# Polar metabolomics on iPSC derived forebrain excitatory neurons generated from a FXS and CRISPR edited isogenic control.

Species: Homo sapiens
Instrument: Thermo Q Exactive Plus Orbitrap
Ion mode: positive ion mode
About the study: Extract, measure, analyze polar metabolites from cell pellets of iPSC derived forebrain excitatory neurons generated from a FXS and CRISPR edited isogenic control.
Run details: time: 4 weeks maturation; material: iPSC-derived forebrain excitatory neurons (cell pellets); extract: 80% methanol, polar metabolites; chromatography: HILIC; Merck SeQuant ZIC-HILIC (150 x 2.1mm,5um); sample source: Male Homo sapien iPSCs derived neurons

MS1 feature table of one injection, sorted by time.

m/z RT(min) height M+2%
99.067 6.14 5.1e4 -
172.170 6.14 5.1e4 -
129.055 6.14 5.1e4 -
428.149 6.14 4.9e4 -
165.113 6.14 4.5e4 -
104.104 6.14 4.3e4 -
99.075 6.14 3.8e4 -
184.108 6.14 3.7e4 -
83.086 6.14 3.7e4 -
169.076 6.17 4.2e5 -
183.092 6.17 2.7e5 -
206.025 6.17 1.7e5 -
163.098 6.17 1.7e5 -
146.081 6.17 1.4e5 -
188.092 6.17 1.4e5 -
168.150 6.17 1.3e5 -
173.071 6.17 1.3e5 -
175.087 6.17 1.1e5 -
135.092 6.17 9.1e4 -
148.087 6.17 8.8e4 -
145.076 6.17 8.0e4 -
179.093 6.17 7.4e4 -
126.055 6.17 6.7e4 -
164.082 6.17 6.5e4 -
261.030 6.17 6.1e4 -
203.082 6.17 6.0e4 -
428.275 6.17 5.4e4 -
192.024 6.17 4.7e4 -
651.181 6.17 4.6e4 -
161.082 6.17 4.0e4 -
121.040 6.19 7.7e4 -
222.112 6.19 7.4e4 -
118.092 6.19 5.6e4 -
289.053 6.19 4.8e4 -
165.077 6.19 4.8e4 -
222.098 6.19 4.6e4 -
75.056 6.19 4.6e4 -
212.110 6.19 4.3e4 -
125.038 6.22 7.3e4 -
244.079 6.22 7.3e4 -
158.986 6.22 7.3e4 -
477.162 6.22 6.4e4 -
171.092 6.22 6.3e4 -
284.206 6.22 4.9e4 -
156.981 6.22 4.6e4 -
446.168 6.22 4.6e4 -
84.056 6.22 4.3e4 -
153.077 6.22 3.9e4 -
140.082 6.24 2.5e5 -
114.066 6.24 1.9e5 -
266.075 6.24 1.7e5 -
164.067 6.24 1.5e5 -
101.071 6.24 1.5e5 -
89.080 6.24 1.4e5 -
199.087 6.24 1.3e5 -
244.092 6.24 1.0e5 -
215.081 6.24 8.0e4 -
168.077 6.24 6.7e4 -
165.139 6.24 6.2e4 -
170.092 6.24 5.6e4 -
185.128 6.24 4.8e4 -
182.081 6.24 4.2e4 -
207.018 6.24 4.0e4 -
177.102 6.24 3.1e4 -
190.134 6.24 2.9e4 -
112.051 6.26 3.6e5 -
109.076 6.26 2.1e5 -
102.128 6.26 1.5e5 -
462.076 6.26 1.5e5 -
121.076 6.26 1.0e5 -
96.045 6.26 6.7e4 -
72.045 6.26 6.7e4 -
147.055 6.26 6.3e4 -
181.108 6.26 4.7e4 -
224.114 6.26 4.6e4 -
164.107 6.26 3.7e4 -
269.211 6.26 3.6e4 -
157.061 6.29 3.3e5 -
207.101 6.29 1.5e5 -
186.124 6.29 1.2e5 -
172.097 6.29 8.5e4 -
122.081 6.29 7.6e4 -
283.123 6.29 6.7e4 -
154.123 6.29 4.6e4 -
291.069 6.29 3.9e4 -
189.113 6.29 3.8e4 -
101.116 6.29 3.3e4 -
393.297 6.29 3.3e4 -
328.160 6.29 3.3e4 -
193.108 6.31 6.3e4 -
155.081 6.31 6.0e4 -
97.040 6.31 5.1e4 -
309.052 6.31 4.4e4 -
171.138 6.31 3.7e4 -
163.087 6.31 3.6e4 -
206.154 6.31 3.2e4 -
135.067 6.31 3.1e4 -
139.018 6.34 3.9e5 -
125.071 6.34 3.8e5 -
141.051 6.34 8.1e4 -
